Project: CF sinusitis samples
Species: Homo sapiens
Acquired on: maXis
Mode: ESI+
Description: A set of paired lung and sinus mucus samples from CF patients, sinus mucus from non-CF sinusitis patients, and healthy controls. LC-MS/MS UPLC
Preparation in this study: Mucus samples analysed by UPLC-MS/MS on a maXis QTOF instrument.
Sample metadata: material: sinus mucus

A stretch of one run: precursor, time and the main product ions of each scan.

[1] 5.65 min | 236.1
mz:107.1 ab:10000; mz:111.0 ab:9175; mz:152.9 ab:9175; mz:99.0 ab:5933; mz:155.9 ab:3845; mz:234.5 ab:3792; mz:209.1 ab:3735; mz:217.9 ab:3735; mz:169.0 ab:3625; mz:231.9 ab:3625; mz:194.9 ab:3516; mz:114.0 ab:3462; mz:167.9 ab:3406; mz:200.9 ab:3352; mz:164.9 ab:3242; mz:137.0 ab:3186; mz:108.1 ab:3132; mz:149.0 ab:3076

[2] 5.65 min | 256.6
mz:135.1 ab:10000; mz:107.1 ab:7812; mz:119.1 ab:6836; mz:111.0 ab:4841; mz:253.0 ab:3989; mz:178.1 ab:3259; mz:172.1 ab:2822; mz:141.0 ab:2798; mz:191.0 ab:2700; mz:125.0 ab:2578; mz:234.9 ab:2335; mz:140.9 ab:2214; mz:176.6 ab:2068; mz:163.1 ab:2043; mz:123.0 ab:1947; mz:130.5 ab:1874; mz:142.5 ab:1849; mz:213.9 ab:1825

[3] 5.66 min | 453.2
mz:453.2 ab:10000; mz:343.4 ab:3430; mz:313.5 ab:3098; mz:314.9 ab:2976; mz:332.3 ab:2686; mz:385.0 ab:2644; mz:261.4 ab:2561; mz:284.5 ab:2561; mz:273.9 ab:2520; mz:270.9 ab:2396; mz:353.9 ab:2396; mz:368.9 ab:2396; mz:451.2 ab:2396; mz:261.9 ab:2314; mz:355.8 ab:2314; mz:155.0 ab:2273; mz:301.8 ab:2273; mz:317.9 ab:2273

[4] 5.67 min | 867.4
mz:453.2 ab:10000; mz:454.2 ab:3418; mz:455.2 ab:2058; mz:456.2 ab:1029; mz:686.7 ab:761; mz:231.1 ab:718; mz:453.3 ab:707; mz:457.2 ab:707; mz:537.8 ab:696; mz:437.9 ab:675; mz:743.7 ab:675; mz:811.3 ab:675; mz:159.1 ab:611; mz:169.1 ab:611; mz:695.8 ab:600; mz:164.1 ab:590; mz:317.2 ab:590; mz:140.0 ab:579

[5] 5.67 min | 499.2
mz:437.2 ab:10000; mz:185.0 ab:3982; mz:203.0 ab:3779; mz:438.2 ab:3779; mz:125.0 ab:3633; mz:143.0 ab:3547; mz:472.2 ab:3022; mz:259.1 ab:2239; mz:453.2 ab:2209; mz:425.8 ab:2180; mz:215.0 ab:1919; mz:235.1 ab:1919; mz:365.4 ab:1890; mz:111.0 ab:1860; mz:390.2 ab:1860; mz:397.9 ab:1860; mz:471.2 ab:1831; mz:186.0 ab:1774

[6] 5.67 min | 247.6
mz:135.1 ab:10000; mz:107.1 ab:6191; mz:99.0 ab:4109; mz:191.9 ab:3625; mz:87.0 ab:3413; mz:209.1 ab:3020; mz:221.9 ab:2688; mz:134.0 ab:2356; mz:156.0 ab:2296; mz:194.5 ab:2296; mz:200.9 ab:2235; mz:189.9 ab:2175; mz:111.0 ab:2114; mz:181.1 ab:2114; mz:210.5 ab:2114; mz:159.0 ab:2054; mz:204.1 ab:2054; mz:155.0 ab:2024

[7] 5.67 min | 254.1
mz:236.9 ab:10000; mz:234.9 ab:9824; mz:170.9 ab:8335; mz:207.0 ab:7808; mz:185.0 ab:7720; mz:201.9 ab:7192; mz:186.4 ab:6143; mz:172.0 ab:5967; mz:225.0 ab:5967; mz:240.0 ab:5879; mz:135.1 ab:5791; mz:230.9 ab:5791; mz:127.0 ab:5703; mz:204.4 ab:5703; mz:136.9 ab:5527; mz:169.1 ab:5527; mz:193.0 ab:5527; mz:221.9 ab:5439

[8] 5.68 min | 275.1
mz:178.1 ab:10000; mz:135.1 ab:7393; mz:192.9 ab:5215; mz:160.0 ab:4265; mz:153.0 ab:4170; mz:262.4 ab:3792; mz:111.0 ab:3650; mz:136.0 ab:3508; mz:203.9 ab:3413; mz:234.6 ab:3318; mz:250.9 ab:3318; mz:145.1 ab:3269; mz:169.1 ab:3269; mz:229.9 ab:3223; mz:235.0 ab:3176; mz:160.5 ab:3081; mz:161.0 ab:3081; mz:191.0 ab:3081

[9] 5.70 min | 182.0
mz:141.0 ab:10000; mz:123.0 ab:8691; mz:116.9 ab:5654; mz:142.0 ab:5654; mz:177.0 ab:5654; mz:159.0 ab:4761; mz:89.0 ab:4404; mz:134.9 ab:4346; mz:96.9 ab:4106; mz:133.0 ab:3928; mz:136.0 ab:3928; mz:151.0 ab:3870; mz:118.9 ab:3750; mz:171.0 ab:3572; mz:143.0 ab:3452; mz:139.0 ab:3333; mz:169.0 ab:3154; mz:134.0 ab:2976

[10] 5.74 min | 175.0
mz:157.0 ab:10000; mz:175.0 ab:9390; mz:134.9 ab:6641; mz:116.9 ab:5269; mz:120.9 ab:4961; mz:115.1 ab:4810; mz:107.0 ab:4734; mz:171.0 ab:4656; mz:136.9 ab:4504; mz:138.9 ab:4504; mz:143.5 ab:4426; mz:141.0 ab:4351; mz:159.0 ab:4121; mz:98.0 ab:3970; mz:164.0 ab:3970; mz:122.9 ab:3816; mz:172.0 ab:3589; mz:134.0 ab:3511

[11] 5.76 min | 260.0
mz:216.9 ab:10000; mz:237.0 ab:9458; mz:134.9 ab:7676; mz:200.9 ab:4866; mz:160.9 ab:4595; mz:239.1 ab:3838; mz:201.9 ab:3730; mz:232.9 ab:3621; mz:153.0 ab:3567; mz:201.1 ab:3567; mz:116.0 ab:3513; mz:194.9 ab:3406; mz:201.0 ab:3406; mz:138.9 ab:3352; mz:250.9 ab:3352; mz:220.9 ab:3298; mz:173.4 ab:3188; mz:234.9 ab:3081

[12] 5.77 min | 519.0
mz:442.5 ab:10000; mz:507.5 ab:6729; mz:396.0 ab:5308; mz:393.5 ab:4814; mz:453.2 ab:4197; mz:480.5 ab:3950; mz:251.1 ab:3889; mz:442.3 ab:3704; mz:353.1 ab:3643; mz:416.8 ab:3643; mz:446.3 ab:3643; mz:446.8 ab:3579; mz:519.3 ab:3579; mz:408.7 ab:3457; mz:396.5 ab:3396; mz:433.8 ab:3396; mz:517.2 ab:3333; mz:323.2 ab:3271

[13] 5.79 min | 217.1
mz:201.0 ab:10000; mz:155.9 ab:5288; mz:171.0 ab:5161; mz:182.9 ab:5098; mz:112.9 ab:4651; mz:212.9 ab:4458; mz:192.9 ab:4331; mz:159.0 ab:4077; mz:116.9 ab:3884; mz:149.6 ab:3884; mz:141.0 ab:3821; mz:118.9 ab:3757; mz:148.4 ab:3694; mz:162.0 ab:3694; mz:134.9 ab:3567; mz:132.0 ab:3503; mz:150.0 ab:3376; mz:171.9 ab:3250

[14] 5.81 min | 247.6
mz:135.1 ab:10000; mz:107.1 ab:5576; mz:125.0 ab:3435; mz:206.1 ab:2654; mz:155.0 ab:2551; mz:181.1 ab:2551; mz:143.0 ab:2517; mz:185.0 ab:2517; mz:213.9 ab:2517; mz:141.0 ab:2380; mz:194.9 ab:2380; mz:195.9 ab:2380; mz:203.9 ab:2380; mz:109.1 ab:2347; mz:123.0 ab:2279; mz:205.5 ab:2245; mz:232.5 ab:2245; mz:111.0 ab:2211

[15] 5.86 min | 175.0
mz:139.0 ab:10000; mz:158.0 ab:7466; mz:175.0 ab:6973; mz:116.9 ab:6689; mz:125.9 ab:5068; mz:153.0 ab:5068; mz:169.0 ab:4578; mz:98.0 ab:4297; mz:134.0 ab:4155; mz:111.9 ab:3733; mz:116.0 ab:3591; mz:139.9 ab:3450; mz:101.0 ab:3381; mz:151.0 ab:2394; mz:159.0 ab:2324; mz:141.0 ab:2253; mz:157.0 ab:2253; mz:158.2 ab:1620

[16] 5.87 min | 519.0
mz:507.5 ab:10000; mz:437.2 ab:5806; mz:370.9 ab:4824; mz:365.8 ab:4756; mz:448.9 ab:4756; mz:499.2 ab:4407; mz:402.9 ab:4336; mz:508.0 ab:4265; mz:442.5 ab:4197; mz:452.5 ab:4055; mz:386.5 ab:3987; mz:424.5 ab:3916; mz:496.9 ab:3916; mz:516.3 ab:3916; mz:281.1 ab:3845; mz:439.0 ab:3777; mz:480.5 ab:3777; mz:454.3 ab:3706

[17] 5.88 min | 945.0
mz:945.0 ab:10000; mz:141.1 ab:9225; mz:293.2 ab:7922; mz:171.1 ab:7796; mz:229.2 ab:7664; mz:235.0 ab:7273; mz:123.0 ab:7015; mz:811.1 ab:7015; mz:816.7 ab:7015; mz:169.1 ab:6883; mz:808.7 ab:6883; mz:762.6 ab:6757; mz:732.4 ab:6366; mz:135.0 ab:5847; mz:587.3 ab:5456; mz:789.6 ab:5456; mz:434.3 ab:5195; mz:890.1 ab:5195

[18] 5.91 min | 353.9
mz:276.9 ab:10000; mz:232.9 ab:6992; mz:294.9 ab:5454; mz:224.9 ab:5103; mz:191.9 ab:4966; mz:277.0 ab:4824; mz:131.1 ab:4475; mz:186.9 ab:4475; mz:243.9 ab:4407; mz:185.9 ab:4336; mz:260.4 ab:4336; mz:237.9 ab:4197; mz:312.9 ab:4197; mz:121.0 ab:4055; mz:268.9 ab:3987; mz:270.4 ab:3987; mz:296.0 ab:3987; mz:234.9 ab:3845

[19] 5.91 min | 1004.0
mz:944.0 ab:10000; mz:824.2 ab:4924; mz:835.6 ab:4702; mz:945.0 ab:4402; mz:473.2 ab:4329; mz:946.1 ab:4329; mz:387.2 ab:4253; mz:815.6 ab:4253; mz:860.2 ab:4253; mz:880.4 ab:4180; mz:915.1 ab:4104; mz:520.8 ab:4031; mz:844.8 ab:3879; mz:943.3 ab:3657; mz:794.1 ab:3508; mz:910.3 ab:3433; mz:343.1 ab:3359; mz:497.3 ab:3359

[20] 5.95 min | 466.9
mz:352.9 ab:10000; mz:467.2 ab:8179; mz:388.9 ab:4917; mz:321.0 ab:3647; mz:368.9 ab:3591; mz:391.4 ab:3591; mz:418.3 ab:3591; mz:446.9 ab:3481; mz:292.9 ab:3425; mz:383.6 ab:3315; mz:395.9 ab:3259; mz:420.6 ab:3206; mz:402.9 ab:3149; mz:416.9 ab:3093; mz:370.1 ab:2927; mz:370.9 ab:2874; mz:403.8 ab:2874; mz:366.9 ab:2817

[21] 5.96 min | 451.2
mz:451.2 ab:10000; mz:308.9 ab:1670; mz:300.9 ab:1541; mz:372.4 ab:1432; mz:303.1 ab:1367; mz:366.9 ab:1323; mz:370.9 ab:1323; mz:388.9 ab:1323; mz:402.8 ab:1323; mz:323.2 ab:1301; mz:231.9 ab:1279; mz:359.3 ab:1259; mz:418.8 ab:1259; mz:352.9 ab:1237; mz:119.1 ab:1171; mz:416.9 ab:1171; mz:341.2 ab:1150; mz:396.2 ab:1128

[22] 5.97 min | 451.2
mz:451.2 ab:10000; mz:370.9 ab:2230; mz:366.9 ab:2153; mz:359.9 ab:1923; mz:272.8 ab:1846; mz:367.5 ab:1769; mz:320.9 ab:1718; mz:346.9 ab:1718; mz:380.2 ab:1718; mz:378.9 ab:1666; mz:339.3 ab:1641; mz:388.9 ab:1641; mz:365.9 ab:1615; mz:451.3 ab:1615; mz:411.8 ab:1564; mz:281.1 ab:1538; mz:351.1 ab:1487; mz:292.9 ab:1461

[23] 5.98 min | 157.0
mz:134.0 ab:10000; mz:89.0 ab:8423; mz:98.0 ab:6709; mz:107.0 ab:5747; mz:116.0 ab:5264; mz:134.9 ab:5264; mz:138.9 ab:4343; mz:121.0 ab:2983; mz:97.9 ab:2852; mz:134.5 ab:2852; mz:99.0 ab:2808; mz:127.0 ab:2500; mz:144.0 ab:2456; mz:144.5 ab:2456; mz:135.0 ab:2368; mz:125.0 ab:2236; mz:143.5 ab:2236; mz:98.0 ab:2192

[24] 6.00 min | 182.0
mz:177.0 ab:10000; mz:134.9 ab:8423; mz:102.0 ab:7466; mz:121.0 ab:7056; mz:122.9 ab:5342; mz:143.5 ab:5273; mz:126.9 ab:4385; mz:141.9 ab:4177; mz:141.0 ab:4109; mz:122.9 ab:4041; mz:157.0 ab:4041; mz:161.0 ab:4041; mz:159.0 ab:3904; mz:91.1 ab:3699; mz:154.5 ab:3562; mz:141.0 ab:3425; mz:150.9 ab:3357; mz:153.0 ab:3220

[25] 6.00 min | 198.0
mz:141.0 ab:10000; mz:159.0 ab:7588; mz:139.0 ab:4629; mz:177.0 ab:4487; mz:123.0 ab:4128; mz:175.0 ab:3557; mz:157.0 ab:2839; mz:99.0 ab:1766; mz:176.0 ab:1766; mz:134.9 ab:1647; mz:121.0 ab:1599; mz:102.0 ab:1504; mz:148.1 ab:1504; mz:148.9 ab:1432; mz:118.5 ab:1409; mz:139.9 ab:1337; mz:139.0 ab:1289; mz:162.0 ab:1265

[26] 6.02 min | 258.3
mz:200.9 ab:10000; mz:234.9 ab:3848; mz:253.0 ab:3411; mz:218.9 ab:3352; mz:236.9 ab:3208; mz:255.0 ab:2944; mz:256.0 ab:2333; mz:125.0 ab:2274; mz:199.9 ab:1982; mz:156.4 ab:1924; mz:249.0 ab:1895; mz:51.4 ab:1866; mz:198.9 ab:1866; mz:186.9 ab:1808; mz:212.9 ab:1808; mz:176.9 ab:1779; mz:117.0 ab:1720; mz:190.9 ab:1720

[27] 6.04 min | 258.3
mz:236.9 ab:10000; mz:218.9 ab:6924; mz:200.9 ab:5654; mz:253.0 ab:4932; mz:234.9 ab:4343; mz:216.9 ab:4299; mz:174.9 ab:3665; mz:195.9 ab:3167; mz:211.9 ab:3032; mz:256.3 ab:3032; mz:137.0 ab:2896; mz:221.9 ab:2896; mz:183.9 ab:2852; mz:255.0 ab:2852; mz:182.9 ab:2805; mz:182.9 ab:2715; mz:212.9 ab:2671; mz:198.9 ab:2578

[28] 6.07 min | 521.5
mz:104.1 ab:10000; mz:521.3 ab:9648; mz:184.1 ab:9533; mz:507.5 ab:8362; mz:451.5 ab:4560; mz:499.0 ab:4445; mz:105.1 ab:4151; mz:440.9 ab:3917; mz:443.5 ab:3802; mz:125.0 ab:3508; mz:159.1 ab:3450; mz:428.1 ab:3334; mz:386.5 ab:3216; mz:423.7 ab:3158; mz:255.1 ab:3098; mz:438.8 ab:3098; mz:440.3 ab:3098; mz:521.4 ab:2925

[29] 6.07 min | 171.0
mz:134.9 ab:10000; mz:150.9 ab:5537; mz:109.0 ab:4460; mz:148.9 ab:4385; mz:161.9 ab:4231; mz:125.0 ab:4077; mz:116.9 ab:3691; mz:171.0 ab:3691; mz:157.1 ab:3462; mz:101.0 ab:3384; mz:134.0 ab:3000; mz:119.0 ab:2076; mz:135.5 ab:1230

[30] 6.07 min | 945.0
mz:945.0 ab:10000; mz:110.1 ab:9291; mz:686.2 ab:8588; mz:439.3 ab:7606; mz:129.1 ab:7465; mz:204.1 ab:7465; mz:825.8 ab:7323; mz:722.7 ab:6619; mz:875.4 ab:6619; mz:201.1 ab:6478; mz:552.3 ab:6478; mz:808.6 ab:6478; mz:823.2 ab:6478; mz:490.2 ab:6336; mz:839.1 ab:6194; mz:360.2 ab:5916; mz:786.6 ab:5632; mz:203.6 ab:5491

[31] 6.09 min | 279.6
mz:184.1 ab:10000; mz:157.5 ab:6064; mz:113.0 ab:4788; mz:162.9 ab:4788; mz:134.1 ab:4414; mz:139.5 ab:4202; mz:154.9 ab:4148; mz:129.5 ab:3989; mz:243.1 ab:3882; mz:251.9 ab:3831; mz:221.9 ab:3618; mz:162.0 ab:3564; mz:158.0 ab:3403; mz:235.4 ab:3403; mz:250.1 ab:3403; mz:263.9 ab:3352; mz:198.9 ab:3298; mz:181.9 ab:3245

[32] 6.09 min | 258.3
mz:200.9 ab:10000; mz:198.9 ab:7280; mz:236.9 ab:5898; mz:216.9 ab:5796; mz:218.9 ab:5693; mz:255.0 ab:5591; mz:234.9 ab:4922; mz:236.4 ab:4050; mz:158.9 ab:3896; mz:197.0 ab:3845; mz:143.0 ab:3640; mz:217.0 ab:3589; mz:130.9 ab:3281; mz:134.9 ab:3281; mz:141.0 ab:3281; mz:194.9 ab:3230; mz:219.9 ab:3025; mz:186.9 ab:2974

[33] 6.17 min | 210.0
mz:134.0 ab:10000; mz:122.9 ab:9839; mz:116.0 ab:6079; mz:186.9 ab:5918; mz:116.9 ab:5679; mz:195.0 ab:5200; mz:195.1 ab:5200; mz:112.9 ab:5039; mz:143.0 ab:4961; mz:125.0 ab:4880; mz:154.1 ab:4880; mz:180.9 ab:4800; mz:147.4 ab:4719; mz:161.0 ab:4719; mz:121.0 ab:4561; mz:139.0 ab:4561; mz:98.0 ab:4160; mz:145.0 ab:3840

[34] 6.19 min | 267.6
mz:138.5 ab:10000; mz:184.1 ab:5400; mz:218.0 ab:5317; mz:153.0 ab:5239; mz:129.5 ab:4841; mz:212.6 ab:4841; mz:201.1 ab:4683; mz:99.0 ab:4604; mz:162.9 ab:4604; mz:230.9 ab:4604; mz:177.4 ab:4526; mz:259.9 ab:4446; mz:126.0 ab:4365; mz:263.4 ab:4365; mz:213.4 ab:4285; mz:224.9 ab:4285; mz:193.0 ab:4128; mz:255.9 ab:4128

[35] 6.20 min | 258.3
mz:237.0 ab:10000; mz:218.9 ab:9038; mz:198.9 ab:8135; mz:253.0 ab:7832; mz:234.9 ab:7168; mz:212.9 ab:6567; mz:255.0 ab:5601; mz:223.9 ab:5059; mz:216.9 ab:4939; mz:164.9 ab:4397; mz:155.9 ab:4216; mz:196.9 ab:4036; mz:189.4 ab:3977; mz:230.9 ab:3977; mz:201.9 ab:3855; mz:235.0 ab:3855; mz:205.9 ab:3613; mz:232.4 ab:3613

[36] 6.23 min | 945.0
mz:867.6 ab:10000; mz:945.0 ab:8803; mz:682.8 ab:7870; mz:138.1 ab:7201; mz:187.1 ab:6000; mz:258.1 ab:5870; mz:601.8 ab:5603; mz:740.7 ab:5603; mz:814.7 ab:5603; mz:522.2 ab:5469; mz:188.1 ab:4933; mz:846.3 ab:4933; mz:751.8 ab:4536; mz:86.7 ab:4402; mz:419.3 ab:4402; mz:541.4 ab:4268; mz:752.7 ab:4002; mz:804.8 ab:4002

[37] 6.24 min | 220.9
mz:134.9 ab:10000; mz:116.9 ab:8203; mz:177.0 ab:7759; mz:153.0 ab:6348; mz:159.0 ab:6152; mz:163.1 ab:4167; mz:101.9 ab:3975; mz:141.0 ab:3911; mz:185.9 ab:3911; mz:123.0 ab:3845; mz:117.1 ab:3655; mz:181.0 ab:3589; mz:175.0 ab:3525; mz:139.0 ab:3398; mz:202.9 ab:3269; mz:158.9 ab:2949; mz:169.0 ab:2500; mz:217.0 ab:2179

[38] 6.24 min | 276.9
mz:194.9 ab:10000; mz:134.9 ab:9644; mz:153.0 ab:9644; mz:235.0 ab:9463; mz:234.9 ab:6694; mz:221.9 ab:6250; mz:234.9 ab:6162; mz:228.9 ab:5981; mz:252.9 ab:5981; mz:277.0 ab:5713; mz:123.0 ab:5356; mz:186.9 ab:5356; mz:191.9 ab:5356; mz:231.0 ab:5356; mz:100.0 ab:5269; mz:233.4 ab:5181; mz:171.0 ab:5000; mz:177.9 ab:4910

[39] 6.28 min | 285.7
mz:166.5 ab:10000; mz:157.5 ab:8765; mz:148.5 ab:5190; mz:129.5 ab:4460; mz:260.9 ab:4421; mz:244.9 ab:4307; mz:184.1 ab:3613; mz:226.9 ab:3384; mz:193.2 ab:3115; mz:242.9 ab:3076; mz:253.9 ab:2615; mz:247.9 ab:2500; mz:131.0 ab:2422; mz:236.0 ab:2345; mz:212.9 ab:2308; mz:241.3 ab:2308; mz:211.0 ab:2230; mz:139.5 ab:2191

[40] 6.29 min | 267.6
mz:184.1 ab:10000; mz:138.5 ab:7217; mz:104.1 ab:6265; mz:120.5 ab:5566; mz:113.0 ab:5239; mz:157.5 ab:4065; mz:185.1 ab:3003; mz:231.9 ab:2856; mz:104.1 ab:2820; mz:250.0 ab:2673; mz:129.5 ab:2637; mz:242.9 ab:2637; mz:144.0 ab:2527; mz:221.9 ab:2527; mz:222.4 ab:2527; mz:196.1 ab:2490; mz:230.9 ab:2490; mz:158.0 ab:2454

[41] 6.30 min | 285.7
mz:148.5 ab:10000; mz:166.5 ab:9600; mz:262.9 ab:7559; mz:242.4 ab:5591; mz:200.9 ab:5430; mz:175.5 ab:5356; mz:241.6 ab:5273; mz:156.9 ab:5039; mz:251.9 ab:5039; mz:224.4 ab:4958; mz:226.9 ab:4958; mz:261.9 ab:4958; mz:149.5 ab:4883; mz:169.0 ab:4883; mz:227.9 ab:4883; mz:252.9 ab:4883; mz:157.5 ab:4800; mz:240.1 ab:4800

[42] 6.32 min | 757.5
mz:757.5 ab:10000; mz:184.1 ab:7891; mz:132.1 ab:5171; mz:325.2 ab:5103; mz:185.1 ab:4695; mz:656.7 ab:4490; mz:632.4 ab:4285; mz:185.2 ab:3674; mz:108.0 ab:3606; mz:157.1 ab:3606; mz:312.1 ab:3538; mz:102.1 ab:3333; mz:622.8 ab:3264; mz:394.2 ab:3198; mz:186.1 ab:3062; mz:594.7 ab:2993; mz:652.8 ab:2993; mz:653.7 ab:2993

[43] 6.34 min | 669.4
mz:669.4 ab:10000; mz:289.7 ab:1279; mz:606.8 ab:1225; mz:286.9 ab:1152; mz:249.1 ab:1078; mz:286.2 ab:1078; mz:351.2 ab:1005; mz:492.8 ab:1005; mz:283.0 ab:933; mz:218.0 ab:914; mz:468.9 ab:914; mz:579.8 ab:914; mz:669.5 ab:914; mz:365.2 ab:896; mz:630.7 ab:878; mz:177.1 ab:859; mz:532.8 ab:859; mz:530.3 ab:841

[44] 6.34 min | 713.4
mz:713.4 ab:10000; mz:572.8 ab:2671; mz:671.0 ab:2399; mz:288.9 ab:2262; mz:539.1 ab:2262; mz:612.8 ab:2262; mz:550.8 ab:2217; mz:677.2 ab:2081; mz:682.1 ab:2081; mz:557.9 ab:2036; mz:226.9 ab:1991; mz:569.8 ab:1991; mz:713.5 ab:1855; mz:421.2 ab:1583; mz:653.8 ab:1583; mz:514.8 ab:1538; mz:554.4 ab:1403; mz:681.9 ab:1357

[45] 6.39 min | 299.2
mz:212.9 ab:10000; mz:230.9 ab:7827; mz:207.9 ab:6357; mz:194.9 ab:5894; mz:253.4 ab:5195; mz:158.9 ab:5117; mz:216.9 ab:4961; mz:239.9 ab:4961; mz:243.4 ab:4961; mz:296.9 ab:4497; mz:211.5 ab:4419; mz:215.0 ab:4341; mz:107.0 ab:4263; mz:211.0 ab:4187; mz:196.9 ab:4031; mz:223.1 ab:4031; mz:240.9 ab:4031; mz:170.9 ab:3953

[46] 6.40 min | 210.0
mz:141.0 ab:10000; mz:159.0 ab:8169; mz:194.9 ab:7256; mz:177.0 ab:6899; mz:122.9 ab:6338; mz:134.9 ab:5283; mz:137.6 ab:5068; mz:145.0 ab:5068; mz:108.0 ab:4858; mz:142.0 ab:4719; mz:134.0 ab:4648; mz:142.6 ab:4648; mz:155.0 ab:4648; mz:116.5 ab:4507; mz:153.0 ab:4297; mz:171.0 ab:4155; mz:143.0 ab:3733; mz:173.0 ab:3733

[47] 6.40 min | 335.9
mz:276.9 ab:10000; mz:330.9 ab:8184; mz:294.9 ab:6855; mz:242.9 ab:6016; mz:120.5 ab:4966; mz:291.4 ab:4966; mz:260.9 ab:4895; mz:310.9 ab:4546; mz:312.9 ab:4546; mz:296.9 ab:4475; mz:217.0 ab:4336; mz:275.9 ab:4197; mz:300.9 ab:4197; mz:290.9 ab:4126; mz:186.9 ab:4055; mz:247.9 ab:4055; mz:223.0 ab:3987; mz:272.9 ab:3987

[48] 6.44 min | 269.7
mz:260.9 ab:10000; mz:118.0 ab:7432; mz:194.1 ab:6973; mz:228.9 ab:6699; mz:204.9 ab:6606; mz:212.1 ab:6606; mz:246.4 ab:6606; mz:243.9 ab:6421; mz:222.9 ab:6240; mz:160.0 ab:5596; mz:207.9 ab:5503; mz:259.1 ab:5503; mz:163.9 ab:5415; mz:136.0 ab:5322; mz:129.0 ab:5229; mz:178.9 ab:5229; mz:213.1 ab:4954; mz:157.0 ab:4863

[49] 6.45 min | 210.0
mz:153.0 ab:10000; mz:116.0 ab:9282; mz:123.0 ab:7119; mz:191.9 ab:6401; mz:160.0 ab:6001; mz:177.0 ab:5439; mz:125.0 ab:5361; mz:143.9 ab:5278; mz:125.9 ab:5122; mz:107.0 ab:4961; mz:121.0 ab:4961; mz:143.0 ab:4800; mz:157.0 ab:4800; mz:101.0 ab:4719; mz:123.1 ab:4641; mz:134.0 ab:4399; mz:173.0 ab:4241; mz:116.9 ab:4160

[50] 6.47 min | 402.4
mz:283.3 ab:10000; mz:309.4 ab:6694; mz:307.9 ab:5669; mz:272.8 ab:5513; mz:321.9 ab:5356; mz:283.9 ab:5273; mz:304.9 ab:5039; mz:328.4 ab:4961; mz:330.9 ab:4802; mz:242.9 ab:4724; mz:344.9 ab:4646; mz:310.9 ab:4568; mz:338.9 ab:4487; mz:360.9 ab:4331; mz:104.0 ab:4172; mz:152.1 ab:4172; mz:135.1 ab:3938; mz:279.8 ab:3938

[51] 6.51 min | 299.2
mz:212.9 ab:10000; mz:167.4 ab:6846; mz:120.5 ab:6035; mz:103.0 ab:5674; mz:141.1 ab:5674; mz:248.9 ab:5674; mz:258.3 ab:5586; mz:237.0 ab:5493; mz:230.9 ab:5405; mz:279.9 ab:5405; mz:242.9 ab:5317; mz:135.1 ab:5225; mz:213.5 ab:5225; mz:237.0 ab:4866; mz:258.9 ab:4866; mz:254.9 ab:4685; mz:222.9 ab:4595; mz:204.9 ab:4504

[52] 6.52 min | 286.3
mz:216.9 ab:10000; mz:270.4 ab:8872; mz:230.9 ab:6050; mz:218.9 ab:5967; mz:217.4 ab:5889; mz:243.9 ab:5322; mz:248.9 ab:5244; mz:260.9 ab:5244; mz:198.9 ab:5083; mz:261.9 ab:4919; mz:268.9 ab:4919; mz:269.9 ab:4919; mz:102.0 ab:4758; mz:217.9 ab:4758; mz:189.9 ab:4517; mz:243.0 ab:4517; mz:206.9 ab:4436; mz:193.9 ab:4355

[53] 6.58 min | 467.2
mz:355.1 ab:10000; mz:311.1 ab:7065; mz:467.2 ab:6738; mz:199.0 ab:6450; mz:243.0 ab:4021; mz:356.1 ab:3262; mz:357.1 ab:3188; mz:401.2 ab:2754; mz:420.2 ab:2681; mz:380.8 ab:2644; mz:350.9 ab:2319; mz:419.2 ab:2319; mz:430.8 ab:2319; mz:243.0 ab:2283; mz:388.9 ab:2283; mz:334.9 ab:2211; mz:437.2 ab:2137; mz:224.9 ab:2102

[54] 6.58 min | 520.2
mz:257.1 ab:10000; mz:287.1 ab:7568; mz:485.3 ab:6421; mz:127.0 ab:4797; mz:365.0 ab:4460; mz:174.9 ab:4324; mz:305.1 ab:4258; mz:349.0 ab:4189; mz:106.5 ab:4055; mz:321.1 ab:4055; mz:397.9 ab:3987; mz:518.3 ab:3987; mz:167.0 ab:3918; mz:171.0 ab:3918; mz:176.9 ab:3918; mz:461.2 ab:3918; mz:294.1 ab:3853; mz:293.1 ab:3784

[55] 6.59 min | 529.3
mz:529.3 ab:10000; mz:488.8 ab:6685; mz:504.2 ab:4326; mz:471.3 ab:4270; mz:104.1 ab:4102; mz:472.3 ab:3989; mz:473.3 ab:3821; mz:423.8 ab:3484; mz:489.5 ab:3428; mz:180.9 ab:3372; mz:374.1 ab:3315; mz:489.3 ab:3259; mz:505.3 ab:3259; mz:491.1 ab:3203; mz:417.0 ab:3091; mz:435.1 ab:3091; mz:523.2 ab:3091; mz:291.2 ab:3035

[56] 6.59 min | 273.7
mz:230.9 ab:10000; mz:188.9 ab:8511; mz:136.9 ab:6929; mz:194.9 ab:6665; mz:199.0 ab:6401; mz:212.9 ab:5967; mz:206.9 ab:5879; mz:261.9 ab:5703; mz:194.4 ab:5615; mz:271.4 ab:5527; mz:229.9 ab:5439; mz:243.9 ab:5176; mz:162.9 ab:4912; mz:198.9 ab:4912; mz:213.4 ab:4824; mz:213.0 ab:4736; mz:185.9 ab:4648; mz:169.0 ab:4561

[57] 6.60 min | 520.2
mz:275.1 ab:10000; mz:239.1 ab:5972; mz:479.2 ab:3484; mz:236.9 ab:3350; mz:485.8 ab:3257; mz:350.1 ab:3123; mz:349.1 ab:3076; mz:258.1 ab:2896; mz:361.9 ab:2896; mz:193.0 ab:2852; mz:255.0 ab:2578; mz:145.0 ab:2534; mz:273.0 ab:2489; mz:371.2 ab:2489; mz:303.1 ab:2399; mz:452.8 ab:2399; mz:207.1 ab:2354; mz:257.1 ab:2354

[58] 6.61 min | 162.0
mz:146.1 ab:10000; mz:125.0 ab:8135; mz:116.9 ab:7017; mz:135.1 ab:4163; mz:143.0 ab:4099; mz:149.1 ab:3789; mz:134.1 ab:3479; mz:159.0 ab:3416; mz:124.9 ab:3354; mz:104.0 ab:3044; mz:121.0 ab:2236; mz:126.7 ab:2050; mz:131.1 ab:1490; mz:137.1 ab:1366; mz:136.5 ab:1305; mz:135.2 ab:1118; mz:48.6 ab:621; mz:74.7 ab:373

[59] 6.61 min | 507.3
mz:507.3 ab:10000; mz:467.2 ab:5503; mz:327.9 ab:4497; mz:422.8 ab:4380; mz:424.8 ab:4380; mz:440.3 ab:4319; mz:411.3 ab:4260; mz:308.9 ab:3787; mz:370.9 ab:3728; mz:104.1 ab:3669; mz:436.2 ab:3491; mz:310.9 ab:3433; mz:111.1 ab:3372; mz:188.1 ab:3313; mz:454.8 ab:3254; mz:477.5 ab:3254; mz:378.1 ab:3137; mz:436.8 ab:3137

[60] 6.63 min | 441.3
mz:441.3 ab:10000; mz:203.0 ab:2112; mz:335.2 ab:2083; mz:338.1 ab:2053; mz:402.9 ab:2053; mz:354.2 ab:1907; mz:380.9 ab:1759; mz:370.9 ab:1700; mz:290.9 ab:1642; mz:354.4 ab:1642; mz:382.9 ab:1642; mz:372.9 ab:1613; mz:352.9 ab:1525; mz:199.0 ab:1495; mz:334.9 ab:1495; mz:272.9 ab:1466; mz:357.9 ab:1466; mz:269.2 ab:1437

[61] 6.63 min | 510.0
mz:508.4 ab:10000; mz:507.8 ab:7520; mz:507.3 ab:6274; mz:370.9 ab:6206; mz:404.9 ab:6001; mz:507.4 ab:5312; mz:409.0 ab:5103; mz:414.8 ab:4414; mz:384.3 ab:4275; mz:406.9 ab:4138; mz:449.8 ab:4070; mz:139.0 ab:3999; mz:436.6 ab:3999; mz:510.2 ab:3999; mz:378.9 ab:3794; mz:104.1 ab:3655; mz:467.2 ab:3655; mz:288.9 ab:3586

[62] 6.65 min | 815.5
mz:815.5 ab:10000; mz:184.1 ab:3147; mz:632.2 ab:1852; mz:184.1 ab:1790; mz:759.5 ab:1666; mz:655.7 ab:1636; mz:677.3 ab:1636; mz:699.7 ab:1636; mz:735.6 ab:1543; mz:799.2 ab:1450; mz:659.9 ab:1420; mz:500.8 ab:1389; mz:580.8 ab:1204; mz:425.2 ab:1111; mz:590.8 ab:1111; mz:648.7 ab:1080; mz:742.6 ab:1049; mz:672.2 ab:1019

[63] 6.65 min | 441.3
mz:441.3 ab:10000; mz:368.5 ab:4878; mz:408.0 ab:4451; mz:288.9 ab:3962; mz:438.3 ab:3779; mz:335.1 ab:3721; mz:221.0 ab:3599; mz:409.3 ab:3599; mz:439.2 ab:3477; mz:199.1 ab:3416; mz:313.2 ab:3416; mz:368.9 ab:3416; mz:382.9 ab:3416; mz:359.1 ab:3354; mz:133.1 ab:3293; mz:354.2 ab:3232; mz:399.6 ab:3232; mz:268.0 ab:3171

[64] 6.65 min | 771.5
mz:771.5 ab:10000; mz:184.1 ab:1704; mz:682.6 ab:1654; mz:645.2 ab:1506; mz:636.8 ab:1383; mz:690.7 ab:1333; mz:503.2 ab:1309; mz:641.7 ab:1309; mz:688.7 ab:1260; mz:580.8 ab:1235; mz:608.1 ab:1235; mz:608.8 ab:1210; mz:95.5 ab:1185; mz:509.2 ab:1160; mz:669.7 ab:1136; mz:771.3 ab:1062; mz:639.8 ab:1013; mz:430.9 ab:914

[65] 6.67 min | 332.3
mz:240.3 ab:10000; mz:269.9 ab:5439; mz:332.3 ab:5273; mz:292.4 ab:4614; mz:241.3 ab:4561; mz:170.9 ab:4065; mz:308.9 ab:4065; mz:214.9 ab:3792; mz:316.2 ab:3792; mz:261.9 ab:3735; mz:259.5 ab:3625; mz:222.0 ab:3572; mz:91.1 ab:3352; mz:177.4 ab:3352; mz:299.9 ab:3352; mz:186.9 ab:3296; mz:91.1 ab:3242; mz:245.9 ab:3186

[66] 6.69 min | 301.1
mz:194.9 ab:10000; mz:249.0 ab:7954; mz:228.9 ab:6064; mz:264.9 ab:5591; mz:278.9 ab:5513; mz:238.9 ab:5356; mz:102.0 ab:5117; mz:212.2 ab:5117; mz:230.9 ab:4883; mz:196.9 ab:4646; mz:212.9 ab:4646; mz:237.9 ab:4568; mz:280.9 ab:4568; mz:193.9 ab:4409; mz:212.9 ab:4409; mz:232.9 ab:4409; mz:244.9 ab:4409; mz:198.9 ab:4253

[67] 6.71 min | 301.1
mz:262.9 ab:10000; mz:194.9 ab:9492; mz:154.9 ab:6187; mz:268.9 ab:5762; mz:248.9 ab:5679; mz:173.0 ab:5425; mz:215.0 ab:5425; mz:255.9 ab:5337; mz:257.0 ab:5254; mz:282.3 ab:5254; mz:136.9 ab:5171; mz:269.9 ab:5171; mz:147.1 ab:4832; mz:298.9 ab:4832; mz:234.9 ab:4746; mz:281.0 ab:4746; mz:154.9 ab:4661; mz:275.2 ab:4321

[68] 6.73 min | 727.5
mz:727.5 ab:10000; mz:421.8 ab:5322; mz:690.8 ab:4839; mz:653.0 ab:4678; mz:593.3 ab:4355; mz:447.8 ab:4194; mz:505.2 ab:3953; mz:596.8 ab:3872; mz:133.1 ab:3708; mz:615.7 ab:3628; mz:681.7 ab:3547; mz:524.8 ab:3467; mz:337.2 ab:3386; mz:430.8 ab:3386; mz:493.8 ab:3306; mz:611.3 ab:3145; mz:471.2 ab:3064; mz:628.8 ab:2983

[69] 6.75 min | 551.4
mz:551.4 ab:10000; mz:461.3 ab:1327; mz:442.5 ab:510; mz:195.0 ab:495; mz:232.1 ab:465; mz:271.1 ab:465; mz:528.2 ab:457; mz:341.3 ab:450; mz:395.5 ab:450; mz:450.5 ab:442; mz:342.3 ab:435; mz:447.5 ab:435; mz:199.1 ab:427; mz:447.8 ab:427; mz:471.7 ab:427; mz:263.1 ab:420; mz:421.3 ab:405; mz:462.8 ab:405

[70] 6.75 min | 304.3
mz:304.3 ab:10000; mz:136.9 ab:5596; mz:154.9 ab:4402; mz:251.9 ab:4402; mz:206.9 ab:4185; mz:199.9 ab:4077; mz:241.9 ab:4077; mz:259.4 ab:3967; mz:204.9 ab:3750; mz:237.9 ab:3696; mz:214.9 ab:3640; mz:230.9 ab:3640; mz:295.9 ab:3533; mz:236.9 ab:3479; mz:102.9 ab:3423; mz:262.9 ab:3369; mz:175.0 ab:3315; mz:189.0 ab:3315

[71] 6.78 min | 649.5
mz:649.5 ab:10000; mz:133.0 ab:2129; mz:380.9 ab:2061; mz:224.1 ab:2028; mz:308.9 ab:1791; mz:548.7 ab:1722; mz:556.8 ab:1689; mz:253.1 ab:1655; mz:272.2 ab:1621; mz:533.9 ab:1621; mz:567.8 ab:1621; mz:402.8 ab:1520; mz:604.2 ab:1487; mz:219.1 ab:1418; mz:241.1 ab:1418; mz:478.8 ab:1418; mz:264.3 ab:1317; mz:420.8 ab:1317

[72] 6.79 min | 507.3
mz:507.3 ab:10000; mz:507.4 ab:621; mz:174.6 ab:460; mz:327.8 ab:443; mz:156.1 ab:403; mz:441.5 ab:385; mz:347.9 ab:380; mz:159.0 ab:368; mz:380.2 ab:357; mz:424.9 ab:357; mz:354.9 ab:345; mz:350.8 ab:339; mz:389.9 ab:339; mz:407.8 ab:334; mz:379.8 ab:322; mz:370.9 ab:316; mz:383.1 ab:316; mz:352.9 ab:311

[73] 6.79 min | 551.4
mz:551.4 ab:10000; mz:422.8 ab:785; mz:490.8 ab:708; mz:530.8 ab:603; mz:195.0 ab:593; mz:307.1 ab:584; mz:395.5 ab:565; mz:486.8 ab:565; mz:171.0 ab:545; mz:491.8 ab:545; mz:419.1 ab:536; mz:381.8 ab:526; mz:462.3 ab:517; mz:451.5 ab:507; mz:510.8 ab:507; mz:373.2 ab:498; mz:397.2 ab:498; mz:444.3 ab:479

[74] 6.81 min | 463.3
mz:463.3 ab:10000; mz:351.9 ab:1014; mz:377.2 ab:859; mz:392.8 ab:693; mz:366.8 ab:663; mz:386.9 ab:663; mz:337.2 ab:595; mz:381.2 ab:576; mz:199.1 ab:566; mz:378.2 ab:546; mz:243.1 ab:536; mz:186.1 ab:527; mz:104.1 ab:507; mz:324.8 ab:507; mz:394.9 ab:507; mz:291.5 ab:497; mz:329.8 ab:497; mz:363.4 ab:497
